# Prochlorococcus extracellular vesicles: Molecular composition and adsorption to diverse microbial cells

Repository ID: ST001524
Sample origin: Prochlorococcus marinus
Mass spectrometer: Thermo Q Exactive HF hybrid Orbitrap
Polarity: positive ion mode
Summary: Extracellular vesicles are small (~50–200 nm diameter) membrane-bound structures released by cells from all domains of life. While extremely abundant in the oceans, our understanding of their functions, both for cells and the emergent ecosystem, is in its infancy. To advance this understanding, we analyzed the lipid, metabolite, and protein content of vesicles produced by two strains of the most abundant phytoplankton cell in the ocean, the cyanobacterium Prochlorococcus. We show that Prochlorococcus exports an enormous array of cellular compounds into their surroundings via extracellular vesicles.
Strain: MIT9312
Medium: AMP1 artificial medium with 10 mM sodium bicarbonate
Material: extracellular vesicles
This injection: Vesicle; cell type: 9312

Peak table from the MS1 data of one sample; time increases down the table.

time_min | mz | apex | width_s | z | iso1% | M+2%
5.54 | 288.944 | 1.4e5 | 141 | - | - | -
5.54 | 223.180 | 7.2e4 | 383 | - | - | -
5.54 | 196.144 | 5.8e4 | 226 | - | - | -
5.55 | 194.128 | 4.3e4 | 49 | - | - | -
5.59 | 273.148 | 4.5e4 | 25 | - | - | -
5.59 | 264.159 | 4.2e4 | 109 | - | - | -
5.60 | 232.154 | 2.1e5 | 42 | - | - | -
5.65 | 124.041 | 6.8e4 | 20 | - | - | -
5.67 | 105.045 | 6.3e4 | 360 | - | - | -
5.71 | 213.196 | 7.2e4 | 24 | - | - | -
5.78 | 143.120 | 1.2e5 | 27 | - | - | -
5.87 | 196.108 | 5.2e4 | 57 | - | - | -
5.89 | 188.958 | 5.0e4 | 248 | - | - | -
5.91 | 142.119 | 1.6e5 | 6 | - | - | -
5.91 | 120.081 | 4.5e4 | 100 | - | - | -
5.91 | 174.149 | 4.5e4 | 23 | - | - | -
5.92 | 124.041 | 6.4e4 | 15 | - | - | -
6.02 | 174.137 | 3.3e5 | 25 | 1 | 9 | -
6.02 | 98.097 | 2.9e5 | 18 | - | - | -
6.02 | 127.125 | 4.4e4 | 19 | - | - | -
6.03 | 530.143 | 4.2e4 | 101 | - | - | -
6.05 | 116.107 | 2.6e5 | 38 | - | - | -
6.05 | 128.131 | 1.7e5 | 25 | - | - | -
6.05 | 124.041 | 6.4e4 | 8 | - | - | -
6.07 | 91.051 | 4.7e4 | 119 | - | - | -
6.10 | 207.124 | 4.2e4 | 98 | - | - | -
6.13 | 216.123 | 1.8e5 | 37 | - | - | -
6.13 | 212.033 | 7.5e4 | 158 | - | - | -
6.13 | 339.345 | 6.6e4 | 227 | - | - | -
6.15 | 281.163 | 8.3e4 | 122 | - | - | -
6.15 | 199.108 | 5.2e4 | 228 | - | - | -
6.16 | 166.086 | 5.0e4 | 161 | - | - | -
6.18 | 172.976 | 7.4e4 | 22 | - | - | -
6.18 | 290.884 | 5.6e4 | 137 | - | - | -
6.18 | 202.975 | 4.3e4 | 12 | - | - | -
6.19 | 168.946 | 1.4e5 | 130 | - | - | -
6.19 | 274.910 | 9.5e4 | 114 | - | - | -
6.24 | 88.051 | 3.5e5 | 381 | - | - | -
6.26 | 326.900 | 4.5e4 | 26 | - | - | -
6.27 | 124.041 | 7.4e4 | 11 | - | - | -
6.27 | 273.167 | 6.8e4 | 126 | - | - | -
6.27 | 383.218 | 4.5e4 | 208 | - | - | -
6.31 | 680.480 | 4.3e4 | 12 | - | - | -
6.32 | 181.170 | 3.6e5 | 401 | - | - | -
6.32 | 96.922 | 4.9e4 | 41 | - | - | -
6.34 | 119.082 | 3.4e5 | 4 | - | - | -
6.36 | 555.318 | 5.4e4 | 109 | - | - | -
6.37 | 240.171 | 5.2e4 | 310 | - | - | -
6.39 | 261.121 | 1.7e5 | 227 | - | - | -
6.39 | 186.168 | 8.1e4 | 25 | - | - | -
6.39 | 163.076 | 6.0e4 | 284 | - | - | -
6.39 | 208.170 | 5.6e4 | 210 | - | - | -
6.39 | 256.059 | 5.2e4 | 159 | - | - | -
6.40 | 167.154 | 1.3e5 | 400 | - | - | -
6.40 | 215.125 | 6.7e4 | 56 | - | - | -
6.42 | 215.175 | 9.7e4 | 202 | - | - | -
6.42 | 184.920 | 8.9e4 | 28 | - | - | -
6.42 | 195.186 | 7.3e4 | 373 | - | - | -
6.42 | 277.095 | 4.3e4 | 94 | - | - | -
6.44 | 237.233 | 9.4e4 | 300 | - | - | -
6.45 | 421.173 | 6.0e4 | 162 | - | - | -
6.45 | 304.285 | 5.1e4 | 108 | - | - | -
6.47 | 210.160 | 1.1e5 | 294 | - | - | -
6.48 | 175.108 | 5.4e4 | 303 | - | - | -
6.50 | 388.254 | 5.5e4 | 43 | - | - | -
6.50 | 365.136 | 5.3e4 | 274 | - | - | -
6.50 | 172.133 | 5.1e4 | 78 | - | - | -
6.57 | 209.201 | 4.2e4 | 68 | - | - | -
6.58 | 119.082 | 3.9e5 | 4 | - | - | -
6.58 | 163.123 | 1.1e5 | 4 | - | - | -
6.61 | 209.165 | 6.0e4 | 334 | - | - | -
6.61 | 201.160 | 5.8e4 | 189 | - | - | -
6.61 | 198.149 | 5.1e4 | 267 | - | - | -
6.61 | 195.088 | 4.8e4 | 41 | - | - | -
6.61 | 306.181 | 4.7e4 | 104 | - | - | -
6.63 | 129.139 | 7.2e4 | 163 | - | - | -
6.63 | 371.363 | 5.1e4 | 83 | - | - | -
6.69 | 142.119 | 1.8e5 | 11 | - | - | -
6.69 | 200.184 | 7.5e4 | 22 | - | - | -
6.74 | 199.180 | 5.7e5 | 26 | - | - | -
6.74 | 267.226 | 7.3e4 | 290 | - | - | -
6.74 | 165.139 | 4.5e4 | 144 | - | - | -
6.82 | 103.098 | 4.3e4 | 118 | - | - | -
6.84 | 211.144 | 8.5e4 | 106 | - | - | -
6.84 | 240.142 | 6.4e4 | 253 | - | - | -
6.84 | 167.118 | 5.3e4 | 330 | - | - | -
6.84 | 181.097 | 4.8e4 | 14 | - | - | -
6.84 | 146.081 | 4.4e4 | 116 | - | - | -
6.84 | 181.133 | 4.3e4 | 156 | - | - | -
6.87 | 137.107 | 5.1e4 | 173 | - | - | -
6.89 | 238.191 | 5.3e4 | 223 | - | - | -
6.89 | 264.145 | 4.7e4 | 168 | - | - | -
6.90 | 445.165 | 1.0e5 | 225 | - | - | -
6.90 | 188.128 | 6.0e4 | 31 | - | - | -
6.90 | 207.186 | 4.7e4 | 219 | - | - | -
6.90 | 193.002 | 4.6e4 | 21 | - | - | -
6.92 | 197.128 | 5.4e4 | 127 | - | - | -
6.92 | 492.324 | 4.5e4 | 11 | - | - | -
6.92 | 274.057 | 4.4e4 | 80 | - | - | -
6.93 | 259.255 | 5.3e4 | 97 | - | - | -
6.95 | 84.058 | 5.2e4 | 282 | - | - | -
6.95 | 107.050 | 4.7e4 | 10 | - | - | -
6.96 | 168.113 | 2.2e5 | 316 | - | - | -
6.96 | 218.139 | 1.3e5 | 23 | - | - | -
6.96 | 784.524 | 1.2e5 | 14 | - | - | -
6.96 | 563.265 | 5.6e4 | 68 | - | - | -
6.96 | 390.348 | 4.8e4 | 61 | - | - | -
6.96 | 399.308 | 4.6e4 | 22 | - | - | -
6.96 | 316.321 | 4.5e4 | 13 | - | - | -
6.98 | 184.064 | 4.2e5 | 15 | - | - | -
6.98 | 206.046 | 9.9e4 | 14 | - | - | -
6.98 | 247.166 | 4.6e4 | 14 | - | - | -
7.00 | 143.081 | 9.5e4 | 271 | - | - | -
7.00 | 104.107 | 7.4e4 | 20 | - | - | -
7.00 | 610.184 | 6.1e4 | 175 | - | - | -
7.00 | 220.119 | 5.0e4 | 17 | - | - | -
7.00 | 160.097 | 4.7e4 | 10 | - | - | -
7.00 | 305.157 | 4.6e4 | 28 | - | - | -
7.00 | 408.368 | 4.5e4 | 32 | - | - | -
7.03 | 392.098 | 7.9e4 | 157 | - | - | -
7.03 | 173.129 | 4.4e4 | 183 | - | - | -
7.03 | 141.202 | 4.4e4 | 10 | - | - | -
7.04 | 87.092 | 4.4e5 | 4 | - | - | -
7.04 | 127.087 | 4.3e5 | 334 | - | - | -
7.04 | 130.097 | 1.6e5 | 10 | - | - | -
7.04 | 183.124 | 5.2e4 | 17 | - | - | -
7.06 | 86.097 | 6.6e5 | 18 | 1 | 7 | -
7.11 | 101.116 | 5.1e4 | 123 | - | - | -
7.11 | 432.280 | 4.3e4 | 23 | - | - | -
7.14 | 153.066 | 4.6e4 | 15 | - | - | -
7.17 | 452.147 | 1.8e5 | 151 | - | - | -
7.17 | 127.050 | 1.5e5 | 196 | - | - | -
7.17 | 300.192 | 8.1e4 | 61 | - | - | -
7.20 | 225.982 | 1.2e5 | 41 | - | - | -
7.20 | 165.924 | 7.4e4 | 43 | - | - | -
7.22 | 423.183 | 1.1e5 | 189 | - | - | -
7.22 | 185.092 | 5.1e4 | 122 | - | - | -
7.22 | 91.030 | 4.9e4 | 77 | - | - | -
7.22 | 261.160 | 4.2e4 | 76 | - | - | -
7.24 | 227.980 | 1.3e5 | 41 | - | - | -
7.24 | 167.922 | 7.8e4 | 44 | - | - | -
7.25 | 183.113 | 4.9e4 | 143 | - | - | -
7.27 | 85.040 | 2.2e5 | 315 | - | - | -
7.27 | 142.119 | 2.1e5 | 7 | - | - | -
7.27 | 126.896 | 1.2e5 | 43 | - | - | -
7.28 | 373.093 | 1.5e5 | 228 | - | - | -
7.30 | 354.051 | 1.3e5 | 95 | - | - | -
7.30 | 337.983 | 8.5e4 | 46 | - | - | -
7.31 | 113.108 | 1.6e5 | 31 | - | - | -
7.31 | 335.986 | 6.9e4 | 25 | - | - | -
7.31 | 195.149 | 5.0e4 | 270 | - | - | -
7.33 | 124.898 | 1.3e5 | 39 | - | - | -
7.35 | 190.107 | 4.4e5 | 130 | - | - | -
7.35 | 184.108 | 6.2e4 | 141 | - | - | -
7.36 | 112.051 | 2.5e5 | 70 | - | - | -
7.36 | 381.109 | 7.6e4 | 85 | - | - | -
7.38 | 127.073 | 3.0e5 | 13 | - | - | -
7.38 | 181.097 | 6.9e4 | 40 | - | - | -
7.38 | 189.113 | 6.1e4 | 113 | - | - | -
7.38 | 388.254 | 5.0e4 | 67 | - | - | -
7.38 | 152.093 | 4.6e4 | 52 | - | - | -
7.39 | 114.066 | 3.7e5 | 384 | - | - | -
7.39 | 126.103 | 2.7e5 | 107 | - | - | -
7.39 | 175.098 | 1.6e5 | 128 | - | - | -
7.39 | 188.093 | 1.3e5 | 133 | - | - | -
7.39 | 135.067 | 1.3e5 | 147 | - | - | -
7.39 | 131.081 | 6.5e4 | 110 | - | - | -
7.39 | 153.113 | 5.6e4 | 126 | - | - | -
7.39 | 168.088 | 5.2e4 | 66 | - | - | -
7.39 | 192.124 | 5.2e4 | 8 | - | - | -
7.39 | 150.077 | 4.9e4 | 69 | - | - | -
7.39 | 133.076 | 4.8e4 | 145 | - | - | -
7.39 | 182.190 | 4.3e4 | 5 | - | - | -
7.41 | 463.163 | 5.6e4 | 75 | - | - | -
7.41 | 115.557 | 4.4e4 | 9 | - | - | -
7.43 | 150.112 | 1.2e5 | 29 | - | - | -
7.44 | 167.079 | 6.1e4 | 62 | - | - | -
7.46 | 257.150 | 7.3e4 | 139 | - | - | -
7.46 | 142.061 | 5.6e4 | 161 | - | - | -
7.46 | 171.088 | 4.3e4 | 59 | - | - | -
7.47 | 123.075 | 6.3e4 | 103 | - | - | -
7.49 | 139.098 | 1.9e5 | 146 | - | - | -
7.49 | 160.097 | 4.6e4 | 58 | - | - | -
7.52 | 130.159 | 3.1e5 | 43 | - | - | -
7.52 | 207.124 | 6.3e4 | 105 | - | - | -
7.52 | 196.108 | 5.4e4 | 93 | - | - | -
7.52 | 191.111 | 4.8e4 | 60 | - | - | -
7.52 | 415.104 | 4.7e4 | 48 | - | - | -
7.52 | 152.118 | 4.6e4 | 12 | - | - | -
7.54 | 125.108 | 3.5e5 | 421 | - | - | -
7.54 | 309.041 | 1.6e5 | 131 | - | - | -
7.54 | 105.074 | 1.3e5 | 100 | - | - | -
7.54 | 145.097 | 1.2e5 | 193 | - | - | -
7.54 | 191.093 | 8.3e4 | 66 | - | - | -
7.54 | 137.071 | 6.4e4 | 124 | - | - | -
7.54 | 162.103 | 6.3e4 | 123 | - | - | -
7.55 | 243.226 | 6.2e4 | 86 | - | - | -
7.55 | 151.061 | 4.9e4 | 43 | - | - | -
7.55 | 91.051 | 4.4e4 | 42 | - | - | -
7.61 | 119.082 | 4.8e5 | 5 | - | - | -
7.61 | 116.082 | 1.2e5 | 173 | - | - | -
7.61 | 155.081 | 7.7e4 | 175 | - | - | -
7.61 | 143.048 | 4.4e4 | 56 | - | - | -
7.63 | 136.051 | 1.9e5 | 37 | - | - | -
7.65 | 242.223 | 4.8e5 | 76 | - | - | -
7.65 | 140.682 | 8.4e4 | 72 | - | - | -
7.65 | 107.072 | 4.7e4 | 17 | - | - | -
7.65 | 156.991 | 4.5e4 | 60 | - | - | -
7.65 | 137.984 | 4.3e4 | 21 | - | - | -
7.66 | 235.081 | 1.3e5 | 338 | - | - | -
7.66 | 183.073 | 7.0e4 | 39 | - | - | -
7.66 | 208.181 | 6.7e4 | 127 | - | - | -
7.66 | 236.128 | 6.1e4 | 82 | - | - | -
7.66 | 82.014 | 6.0e4 | 73 | - | - | -
7.68 | 141.066 | 1.4e5 | 156 | - | - | -
7.68 | 182.077 | 6.6e4 | 72 | - | - | -
7.68 | 154.080 | 5.0e4 | 34 | - | - | -
7.69 | 106.087 | 3.1e5 | 242 | - | - | -
7.69 | 97.992 | 7.9e4 | 56 | - | - | -
7.69 | 155.054 | 4.6e4 | 12 | - | - | -
7.71 | 186.944 | 7.0e4 | 18 | - | - | -
7.73 | 274.910 | 4.5e4 | 13 | - | - | -
7.74 | 163.033 | 9.7e4 | 34 | - | - | -
7.74 | 130.061 | 8.0e4 | 56 | - | - | -
7.74 | 120.091 | 6.5e4 | 96 | - | - | -
7.74 | 319.055 | 6.0e4 | 36 | - | - | -
7.74 | 134.102 | 5.3e4 | 23 | - | - | -
7.74 | 181.040 | 5.0e4 | 32 | - | - | -
7.74 | 199.119 | 4.6e4 | 26 | - | - | -
7.76 | 180.044 | 4.6e5 | 81 | 1 | 7 | -
7.76 | 165.062 | 1.6e5 | 77 | - | - | -
7.76 | 209.052 | 1.3e5 | 45 | - | - | -
7.76 | 181.031 | 8.7e4 | 29 | - | - | -
7.76 | 157.097 | 8.6e4 | 117 | - | - | -
7.76 | 141.547 | 8.1e4 | 84 | - | - | -
7.76 | 220.925 | 5.8e4 | 104 | - | - | -
7.77 | 164.082 | 8.1e4 | 99 | - | - | -
7.77 | 144.081 | 6.0e4 | 37 | - | - | -
7.77 | 120.056 | 5.7e4 | 86 | - | - | -
7.77 | 120.973 | 5.1e4 | 29 | - | - | -
7.79 | 87.094 | 2.6e5 | 23 | - | - | -
7.79 | 96.056 | 1.5e5 | 58 | - | - | -
7.79 | 122.007 | 9.4e4 | 38 | - | - | -
7.79 | 99.067 | 9.1e4 | 141 | - | - | -
7.79 | 274.057 | 8.5e4 | 26 | - | - | -
7.80 | 167.093 | 1.4e5 | 142 | - | - | -
7.80 | 139.050 | 1.4e5 | 26 | - | - | -
7.80 | 179.054 | 8.5e4 | 67 | - | - | -
7.80 | 96.064 | 7.7e4 | 145 | - | - | -
7.82 | 131.118 | 4.0e5 | 220 | - | - | -
7.82 | 250.051 | 3.8e5 | 135 | - | - | -
7.82 | 151.098 | 3.5e5 | 91 | - | - | -
7.82 | 163.098 | 3.2e5 | 125 | - | - | -
7.82 | 109.076 | 2.9e5 | 231 | - | - | -
7.82 | 179.093 | 1.9e5 | 144 | - | - | -
7.82 | 176.093 | 1.8e5 | 105 | - | - | -
7.82 | 275.091 | 1.8e5 | 92 | - | - | -
7.82 | 367.094 | 1.8e5 | 86 | - | - | -
7.82 | 157.108 | 1.6e5 | 139 | - | - | -
7.82 | 148.087 | 1.6e5 | 145 | - | - | -
7.82 | 150.103 | 1.4e5 | 101 | - | - | -
7.82 | 587.453 | 1.4e5 | 186 | - | - | -
7.82 | 139.087 | 1.3e5 | 172 | - | - | -
7.82 | 187.108 | 1.1e5 | 139 | - | - | -
7.82 | 123.092 | 9.9e4 | 216 | - | - | -
7.82 | 131.126 | 9.4e4 | 132 | - | - | -
7.82 | 236.073 | 8.6e4 | 380 | - | - | -
7.82 | 150.066 | 8.2e4 | 131 | - | - | -
7.82 | 155.093 | 8.2e4 | 103 | - | - | -
7.82 | 160.133 | 7.3e4 | 114 | - | - | -
7.82 | 123.055 | 6.4e4 | 155 | - | - | -
7.82 | 172.109 | 6.1e4 | 37 | - | - | -
7.82 | 220.119 | 5.4e4 | 67 | - | - | -
7.82 | 125.090 | 5.2e4 | 91 | - | - | -
7.82 | 256.059 | 5.1e4 | 18 | - | - | -
7.82 | 335.158 | 5.0e4 | 23 | - | - | -
7.82 | 214.108 | 4.4e4 | 30 | - | - | -
7.82 | 106.065 | 4.3e4 | 18 | - | - | -
7.84 | 103.087 | 4.5e5 | 56 | - | - | -
7.84 | 99.075 | 1.5e5 | 134 | - | - | -
7.84 | 144.077 | 1.0e5 | 118 | - | - | -
7.84 | 170.093 | 7.1e4 | 147 | - | - | -
7.84 | 421.173 | 4.4e4 | 21 | - | - | -
7.84 | 212.024 | 4.3e4 | 19 | - | - | -
7.84 | 318.112 | 4.2e4 | 11 | - | - | -
7.84 | 98.097 | 4.2e4 | 70 | - | - | -
7.85 | 141.051 | 2.1e5 | 85 | - | - | -
7.85 | 147.113 | 1.1e5 | 231 | - | - | -
7.85 | 105.066 | 5.7e4 | 148 | - | - | -
7.85 | 197.008 | 5.3e4 | 33 | - | - | -
7.85 | 107.061 | 5.2e4 | 116 | - | - | -
7.87 | 86.061 | 2.0e5 | 395 | - | - | -
7.87 | 113.091 | 1.9e5 | 149 | - | - | -
7.87 | 111.067 | 1.7e5 | 300 | - | - | -
7.87 | 251.223 | 9.9e4 | 102 | - | - | -
7.87 | 146.093 | 6.5e4 | 81 | - | - | -
7.87 | 194.104 | 6.2e4 | 69 | - | - | -
7.87 | 103.098 | 6.2e4 | 31 | - | - | -
7.87 | 192.124 | 5.3e4 | 25 | - | - | -
7.87 | 198.124 | 5.2e4 | 84 | - | - | -
7.87 | 245.150 | 5.2e4 | 53 | - | - | -
7.88 | 165.067 | 5.2e5 | 88 | 1 | 11 | -
7.88 | 449.147 | 4.2e5 | 87 | - | - | -
7.88 | 186.124 | 2.0e5 | 121 | 1 | 22 | -
7.88 | 155.129 | 9.0e4 | 130 | - | - | -
7.88 | 166.082 | 7.0e4 | 82 | - | - | -
7.88 | 206.104 | 6.4e4 | 90 | - | - | -
7.88 | 187.098 | 5.4e4 | 110 | - | - | -
7.90 | 124.041 | 2.1e5 | 79 | - | - | -
7.90 | 165.114 | 1.3e5 | 112 | - | - | -
7.90 | 84.056 | 9.6e4 | 149 | - | - | -
7.90 | 588.456 | 7.5e4 | 184 | - | - | -
7.90 | 115.050 | 6.1e4 | 92 | - | - | -
7.90 | 232.119 | 5.0e4 | 93 | - | - | -
7.90 | 172.133 | 4.3e4 | 36 | - | - | -
7.92 | 101.071 | 6.5e5 | 172 | 1 | 5 | -
7.92 | 136.087 | 4.1e5 | 119 | 1 | 8 | 12
7.92 | 87.056 | 2.5e5 | 275 | - | - | -
7.92 | 85.040 | 2.0e5 | 96 | - | - | -
7.92 | 151.035 | 1.6e5 | 80 | - | - | -
7.92 | 113.082 | 1.2e5 | 72 | - | - | -
7.92 | 129.077 | 1.0e5 | 174 | - | - | -
7.92 | 178.098 | 6.4e4 | 67 | - | - | -
7.92 | 201.160 | 4.5e4 | 18 | - | - | -
7.93 | 140.082 | 5.7e5 | 144 | - | - | -
7.93 | 531.201 | 3.7e5 | 112 | 1 | 20 | -
7.93 | 137.082 | 3.1e5 | 105 | - | - | -
7.93 | 156.042 | 3.1e5 | 38 | - | - | -
7.93 | 149.082 | 2.9e5 | 142 | - | - | -
7.93 | 224.128 | 2.8e5 | 203 | - | - | -
7.93 | 154.097 | 2.4e5 | 142 | - | - | -
7.93 | 152.082 | 2.1e5 | 151 | - | - | -
7.93 | 128.082 | 1.8e5 | 119 | - | - | -
7.93 | 166.098 | 1.7e5 | 182 | - | - | -
7.93 | 164.093 | 1.7e5 | 100 | - | - | -
7.93 | 202.109 | 1.3e5 | 103 | - | - | -
7.93 | 115.087 | 1.3e5 | 135 | - | - | -
7.93 | 177.114 | 1.3e5 | 76 | - | - | -
7.93 | 134.071 | 1.2e5 | 100 | - | - | -
7.93 | 223.192 | 1.2e5 | 96 | - | - | -
7.93 | 181.108 | 1.1e5 | 89 | - | - | -
7.93 | 193.109 | 1.1e5 | 94 | - | - | -
7.93 | 129.066 | 1.0e5 | 162 | - | - | -
7.93 | 165.077 | 1.0e5 | 52 | - | - | -
7.93 | 178.109 | 9.3e4 | 105 | - | - | -
7.93 | 89.071 | 9.2e4 | 126 | - | - | -
7.93 | 144.113 | 8.9e4 | 88 | - | - | -
7.93 | 127.098 | 8.4e4 | 113 | - | - | -
7.93 | 169.108 | 8.3e4 | 65 | - | - | -
7.93 | 205.108 | 8.1e4 | 64 | - | - | -
7.93 | 168.077 | 8.1e4 | 90 | - | - | -
7.93 | 167.079 | 8.1e4 | 31 | - | - | -
7.93 | 108.056 | 7.9e4 | 153 | - | - | -
7.93 | 211.119 | 6.9e4 | 65 | - | - | -
7.93 | 180.113 | 6.3e4 | 98 | - | - | -
7.93 | 192.088 | 5.2e4 | 71 | - | - | -
7.93 | 173.082 | 5.0e4 | 119 | - | - | -
7.93 | 252.144 | 4.8e4 | 95 | - | - | -
7.93 | 273.167 | 4.7e4 | 14 | - | - | -
7.93 | 107.049 | 4.3e4 | 116 | - | - | -
7.95 | 223.116 | 4.9e5 | 166 | - | - | -
7.95 | 138.102 | 1.3e5 | 154 | - | - | -
7.95 | 146.117 | 9.6e4 | 111 | - | - | -
7.95 | 156.077 | 9.2e4 | 117 | - | - | -
7.95 | 177.077 | 8.5e4 | 128 | - | - | -
7.95 | 154.061 | 5.1e4 | 79 | - | - | -
7.95 | 121.076 | 4.8e4 | 59 | - | - | -
7.95 | 197.103 | 4.6e4 | 91 | - | - | -
7.95 | 224.044 | 4.3e4 | 78 | - | - | -
7.96 | 123.067 | 1.7e5 | 107 | - | - | -
7.96 | 161.082 | 7.3e4 | 60 | - | - | -
7.96 | 126.077 | 6.9e4 | 168 | - | - | -
7.96 | 218.103 | 5.7e4 | 104 | - | - | -
7.96 | 450.150 | 5.3e4 | 71 | - | - | -
7.96 | 159.113 | 4.9e4 | 289 | - | - | -
7.96 | 91.030 | 4.3e4 | 26 | - | - | -
7.98 | 143.120 | 1.7e5 | 164 | - | - | -
7.98 | 231.116 | 8.8e4 | 30 | - | - | -
7.98 | 182.092 | 6.7e4 | 57 | - | - | -
7.98 | 96.922 | 5.9e4 | 66 | - | - | -
7.98 | 86.080 | 4.3e4 | 41 | - | - | -
7.99 | 292.035 | 1.6e5 | 26 | - | - | -
7.99 | 141.077 | 9.6e4 | 66 | - | - | -
7.99 | 201.039 | 8.6e4 | 22 | - | - | -
7.99 | 191.104 | 5.4e4 | 60 | - | - | -
7.99 | 156.113 | 5.2e4 | 130 | - | - | -
7.99 | 351.991 | 4.2e4 | 18 | - | - | -
8.01 | 270.279 | 1.2e5 | 324 | - | - | -
8.01 | 143.114 | 9.0e4 | 183 | - | - | -
8.03 | 166.107 | 2.6e5 | 18 | - | - | -
8.03 | 294.032 | 6.2e4 | 27 | - | - | -
8.04 | 317.196 | 2.9e5 | 17 | - | - | -
8.04 | 235.143 | 1.1e5 | 22 | - | - | -
8.04 | 82.946 | 8.5e4 | 61 | - | - | -
8.04 | 158.092 | 7.8e4 | 132 | - | - | -
8.06 | 319.194 | 9.1e4 | 17 | - | - | -
8.06 | 273.148 | 8.6e4 | 20 | - | - | -
8.06 | 391.285 | 6.3e4 | 36 | - | - | -
8.07 | 349.994 | 6.8e4 | 18 | - | - | -
8.09 | 148.097 | 3.8e5 | 157 | - | - | -
